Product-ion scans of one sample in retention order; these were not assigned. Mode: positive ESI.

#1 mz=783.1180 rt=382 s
Product m/z,int
207.0661,0.05
260.2162,0.02
353.0042,0.03
408.9949,0.02
411.0343,0.06
411.0510,0.09
411.1489,0.01
411.1850,0.04
559.0609,0.04
563.4376,0.02
574.6922,0.01
597.0945,0.02
597.5819,0.02
610.9111,0.01
612.0901,0.03
617.0798,0.02
700.9620,0.02
735.8906,0.02
769.1014,0.02
769.4070,0.01
775.4996,0.01
783.1225,1.00

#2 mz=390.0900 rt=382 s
Product m/z,int
121.0242,0.01
121.0318,0.02
149.0235,1.00
150.0259,0.04
150.0338,0.02
189.0558,0.03
207.0657,0.47
208.0695,0.04
297.0414,0.24
298.0452,0.04
298.0582,0.01
355.0794,0.06
356.0851,0.02

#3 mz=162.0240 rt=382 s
Product m/z,int
65.0386,1.00
65.0425,0.30
73.0022,0.05
75.0219,0.10
92.0638,0.06
93.0353,0.05
93.0747,0.15
103.0164,0.12
105.0633,0.05
107.0481,0.06
118.0273,0.05
121.0236,0.11
121.0312,0.29
133.0767,0.05
135.0998,0.10
137.0367,0.06
147.1008,0.06

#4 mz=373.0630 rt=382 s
Product m/z,int
114.0976,0.03
121.0284,0.03
149.0236,0.38
195.0231,0.02
204.9786,0.03
207.0685,0.05
208.1012,0.02
208.1154,0.06
213.0862,0.02
221.1252,0.02
277.1383,0.04
277.1537,0.06
290.1896,0.11
292.1578,0.06
292.1702,0.06
292.1823,0.03
297.0345,0.02
298.0443,0.02
309.1630,0.02
322.2632,0.02
355.1684,0.02
359.2258,1.00

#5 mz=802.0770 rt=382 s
Product m/z,int
177.1111,0.13
190.1246,0.09
207.0651,1.00
208.0743,0.10
264.7712,0.12
313.1898,0.20
325.1557,0.10
338.1897,0.10
370.9783,0.11
427.0301,0.10
428.9998,0.13
429.0190,0.53
430.0117,0.21
431.0034,0.22
578.2943,0.10
616.5542,0.09
648.7347,0.15
690.2307,0.11
745.4396,0.10
761.5021,0.10
769.3916,0.10
802.0838,0.64

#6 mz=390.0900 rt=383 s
Product m/z,int
121.0307,0.03
149.0241,1.00
150.0263,0.03
150.0328,0.03
189.0549,0.02
190.0586,0.01
207.0654,0.41
208.0714,0.04
208.0826,0.02
286.0935,0.01
297.0410,0.23
298.0388,0.02
355.0786,0.02
355.0899,0.06
356.0916,0.03

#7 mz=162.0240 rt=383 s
Product m/z,int
65.0390,1.00
65.0430,0.23
66.0424,0.12
74.0132,0.13
75.0188,0.23
75.0248,0.16
77.0369,0.12
93.0389,0.19
93.0702,0.12
105.0392,0.14
107.0836,0.15
108.0738,0.11
119.0498,0.19
119.0742,0.22
121.0288,0.31
130.0779,0.10
137.0476,0.13
146.0614,0.25
147.0441,0.10

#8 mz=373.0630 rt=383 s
Product m/z,int
121.0217,0.01
149.0185,0.04
149.0271,0.19
150.0339,0.02
162.0738,0.02
204.9851,0.02
204.9944,0.03
205.1574,0.01
207.0707,0.02
208.1070,0.06
208.1189,0.05
240.1231,0.02
277.1445,0.09
290.1893,0.10
290.2010,0.03
292.1726,0.22
297.0445,0.04
302.1861,0.01
309.2547,0.01
317.1940,0.01
333.8883,0.01
359.2252,1.00

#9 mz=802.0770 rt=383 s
Product m/z,int
129.1040,0.33
199.1044,0.24
207.0654,1.00
207.0759,0.33
208.0801,0.42
313.1886,0.30
365.2544,0.51
395.1826,0.28
396.1323,0.31
429.0051,0.23
430.0394,0.25
595.8843,0.42
599.8449,0.28
619.1184,0.24
654.3901,0.33
744.4542,0.30
755.6962,0.27
779.3527,0.23
779.8251,0.44
780.4460,0.30
785.1091,0.23
787.3624,0.25

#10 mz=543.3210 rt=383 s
Product m/z,int
100.0756,0.09
112.1142,0.06
114.0941,0.08
120.0676,0.10
285.1822,0.08
313.1806,0.07
324.7517,0.06
344.1871,0.07
403.2240,0.23
404.2267,0.07
414.2272,0.28
443.2499,0.10
461.2653,1.00
461.2850,0.28
462.2714,0.37
484.3874,0.09
485.2861,0.21
485.3040,0.24
485.3365,0.09
486.3024,0.07
497.2331,0.07
526.3648,0.05

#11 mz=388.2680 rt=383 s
Product m/z,int
100.1184,0.09
114.0931,1.00
129.0799,0.07
149.0233,0.40
166.1276,0.24
172.1589,0.07
190.1509,0.08
196.1703,0.13
207.0695,0.13
210.1498,0.06
213.1915,0.06
213.2045,0.09
248.1662,0.10
279.2148,0.10
297.0381,0.12
298.1254,0.07
299.1562,0.06
303.2428,0.07
318.1653,0.07
322.2587,0.07
326.2876,0.12
370.2300,0.09

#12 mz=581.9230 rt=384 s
Product m/z,int
114.0944,0.94
196.1780,0.77
210.1521,0.40
242.1149,0.45
245.1882,0.37
268.2295,0.39
296.2484,0.48
368.7802,0.68
368.7947,0.55
395.1313,0.37
397.3134,0.81
416.7850,0.40
425.8298,0.47
452.8684,0.46
481.3714,0.55
509.4083,0.85
509.9008,0.67
509.9169,0.43
510.4021,0.62
564.4302,0.47
573.4337,1.00
573.9276,0.85

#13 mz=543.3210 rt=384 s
Product m/z,int
203.1224,0.07
228.1618,0.08
285.0904,0.09
316.1726,0.11
321.1028,0.07
342.2077,0.23
398.3219,0.07
403.2233,0.26
412.2283,0.07
414.2227,0.19
415.2435,0.08
432.3245,0.10
443.2601,0.16
444.2908,0.09
453.3504,0.08
461.2668,1.00
462.2623,0.08
462.2814,0.07
485.3050,0.55
486.3133,0.21
486.8348,0.09
516.2808,0.08

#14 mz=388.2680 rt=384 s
Product m/z,int
100.1117,0.17
114.0926,1.00
138.1297,0.09
141.1134,0.12
149.0186,0.09
149.0271,0.08
155.1262,0.16
172.0831,0.09
183.1702,0.08
195.1841,0.14
207.0656,0.13
210.1481,0.09
228.1531,0.08
229.0897,0.12
265.0598,0.08
266.2161,0.12
275.1972,0.11
288.1677,0.14
305.1541,0.10
305.2748,0.13
347.1987,0.09
378.3141,0.12

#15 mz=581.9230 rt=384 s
Product m/z,int
114.0917,1.00
149.0205,0.21
209.1667,0.23
210.1483,0.32
211.1492,0.23
227.1756,0.22
228.1617,0.30
262.9010,0.29
266.2115,0.28
304.7580,0.21
304.7748,0.21
324.7720,0.21
341.2487,0.22
396.3306,0.35
397.3181,0.24
408.8698,0.21
481.3695,0.22
482.3712,0.31
509.9109,0.33
510.4089,0.59
565.4287,0.43
581.9296,0.50

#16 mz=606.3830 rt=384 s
Product m/z,int
283.1217,1.00
349.2795,0.88
499.1166,0.71
508.3304,0.74
555.3663,0.93
572.9304,0.67

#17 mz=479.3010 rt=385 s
Product m/z,int
114.0910,0.94
166.1270,0.45
182.1191,0.34
200.1303,0.92
212.9253,0.23
218.1498,0.24
253.7274,0.46
279.1848,0.27
280.1995,1.00
280.2197,0.34
281.1986,0.29
281.2170,0.23
316.2548,0.27
325.2712,0.27
330.2433,0.30
365.0990,0.41
385.1557,0.21
409.2803,0.22
420.0837,0.22
420.3042,0.31
434.1723,0.29
461.2549,0.22

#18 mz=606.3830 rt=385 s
Product m/z,int
84.0526,0.42
89.0607,0.41
114.0933,1.00
372.1568,0.57
381.2376,0.38
453.3466,0.48
500.8735,0.42
524.3474,0.91
525.7980,0.36
547.3370,0.39
572.0841,0.42
575.2933,0.42
588.3505,0.41
597.9643,0.48
598.9614,0.34

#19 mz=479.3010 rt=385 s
Product m/z,int
112.1109,0.15
114.0915,0.50
166.1273,0.14
172.1105,0.16
178.0973,0.15
182.1164,0.18
200.0846,0.15
200.1308,0.23
207.0701,0.14
211.1116,0.21
250.1382,0.45
280.2078,1.00
296.2356,0.28
326.6970,0.17
334.2135,0.14
376.1732,0.14
377.1602,0.16
379.2846,0.19
397.3170,0.20
461.2485,0.30
461.2670,0.33
462.2695,0.29

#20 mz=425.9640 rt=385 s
Product m/z,int
100.1098,0.09
112.1133,0.65
113.1171,0.14
114.0913,1.00
149.0276,0.09
166.1204,0.14
166.1307,0.12
182.1543,0.09
196.1686,0.16
197.1734,0.07
210.1517,0.12
211.1221,0.08
213.1893,0.08
227.1909,0.15
256.0755,0.08
279.2027,0.10
324.7600,0.11
378.3199,0.07
385.1606,0.13
385.1779,0.10
394.3026,0.10
395.3474,0.12

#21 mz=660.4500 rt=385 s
Product m/z,int
149.0250,0.33
161.1408,0.30
295.1746,0.35
330.1631,0.41
334.2726,0.73
419.2330,0.32
437.3247,0.30
481.6792,1.00
553.9379,0.31
561.6068,0.36
566.1055,0.35
610.7977,0.60
615.8112,0.43
624.6092,0.34
638.4936,0.54
651.3334,0.39
651.4139,0.31
652.4738,0.40
652.4954,0.65

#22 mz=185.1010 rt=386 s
Product m/z,int
115.0530,0.11
117.0676,0.06
127.0528,0.06
128.0612,0.25
128.0690,0.20
129.0690,0.10
141.0714,1.00
142.0779,0.90
143.0738,0.05
143.0812,0.17
153.0762,0.08
154.0748,0.06
155.0491,0.05
155.0872,0.94
156.0872,0.09
156.0958,0.09
157.0923,0.06
157.1005,0.08
169.1112,0.08
170.0676,0.06
170.1104,0.37
171.1097,0.08

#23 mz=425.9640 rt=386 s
Product m/z,int
84.0880,0.12
112.1153,0.15
114.0926,1.00
115.1021,0.08
153.0816,0.07
166.1213,0.12
166.1284,0.16
196.1701,0.23
196.1895,0.08
209.1697,0.10
210.1553,0.07
213.1957,0.13
220.1961,0.15
223.1191,0.09
228.1584,0.07
266.2120,0.17
279.2188,0.07
322.2522,0.11
325.8772,0.07
344.2250,0.09
408.3412,0.11
411.3414,0.08

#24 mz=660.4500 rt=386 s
Product m/z,int
89.0670,0.36
117.0932,0.57
265.1199,0.47
296.2581,0.29
341.1817,0.28
412.2533,0.44
426.3704,0.73
459.1066,0.31
516.2692,0.31
557.8561,0.39
561.1438,0.47
576.2122,0.28
613.3488,0.56
619.2997,0.26
626.1031,0.32
643.4183,0.38
648.9825,0.37
652.2931,0.31
652.4619,0.30
652.8793,1.00

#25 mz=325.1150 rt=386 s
Product m/z,int
67.0567,0.02
83.0937,0.02
123.0891,0.03
137.0634,0.02
161.0720,0.04
184.0911,0.03
198.1063,0.04
200.0788,0.03
209.1290,0.03
223.0783,0.08
227.1894,0.03
237.1202,0.03
239.0998,0.02
241.0880,1.00
242.0924,0.21
251.1114,0.05
253.0861,0.03
262.1586,0.03
267.1035,0.05
269.1237,0.03
294.1569,0.05
308.1756,0.03

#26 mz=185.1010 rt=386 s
Product m/z,int
84.9662,0.06
115.0542,0.22
118.0650,0.08
128.0626,0.42
129.0668,0.13
129.0755,0.18
141.0698,0.74
141.0767,0.24
142.0780,0.99
143.0796,0.22
152.0655,0.06
153.0724,0.06
154.0763,0.07
155.0493,0.05
155.0860,1.00
156.0900,0.16
157.0932,0.14
157.1036,0.12
158.0966,0.07
169.0995,0.09
170.1118,0.17
170.1197,0.05

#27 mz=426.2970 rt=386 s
Product m/z,int
100.1176,0.34
112.1124,0.20
112.1203,0.42
114.0900,1.00
114.0980,0.69
196.1752,0.29
209.1061,0.21
210.1454,0.18
224.1501,0.21
228.1677,0.26
234.1191,0.27
269.1577,0.20
290.2295,0.19
304.7668,0.23
308.2203,0.18
316.1675,0.24
339.2844,0.18
344.1995,0.18
349.1335,0.52
349.1466,0.40
385.1413,0.20
397.3121,0.20

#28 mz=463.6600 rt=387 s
Product m/z,int
114.0904,1.00
114.0956,0.48
116.1187,0.22
149.0222,0.25
196.1672,0.19
196.1753,0.21
207.0784,0.20
266.2117,0.25
268.2140,0.16
273.1505,0.19
289.7408,0.27
296.2448,0.18
311.2494,0.18
325.2601,0.19
333.2790,0.26
342.2997,0.17
350.1925,0.18
365.0459,0.17
386.2271,0.18
409.8452,0.23
410.3333,0.20
417.8394,0.22

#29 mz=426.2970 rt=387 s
Product m/z,int
96.0894,0.28
112.0778,0.26
114.0889,0.55
114.0949,1.00
166.1262,0.34
196.1686,0.23
209.1665,0.43
210.1493,0.23
211.1125,0.28
234.1061,0.26
234.1213,0.31
279.1994,0.23
281.1045,0.22
284.1573,0.24
339.3028,0.24
345.1612,0.24
349.1339,0.24
349.1464,0.65
350.1449,0.30
385.1425,0.24
385.1653,0.40
410.2639,0.21

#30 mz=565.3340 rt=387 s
Product m/z,int
119.0885,0.41
165.0194,0.56
196.1748,0.55
239.2192,0.78
258.2250,0.37
269.1660,0.47
271.1331,1.00
294.0951,0.67
308.1678,0.33
359.7763,0.42
365.1552,0.33
390.7303,0.42
408.3304,0.52
459.8502,0.42
465.2109,0.65
507.3203,0.33
523.8051,0.37
525.2174,0.33
546.8682,0.37
547.2990,0.71
556.8734,0.52
557.4202,0.75

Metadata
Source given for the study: cover crops
Preparation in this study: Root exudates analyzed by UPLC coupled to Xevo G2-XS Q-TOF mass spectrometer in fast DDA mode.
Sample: material: root exudate
Study: CoverCrop RootExudates LCMS/MS DDA
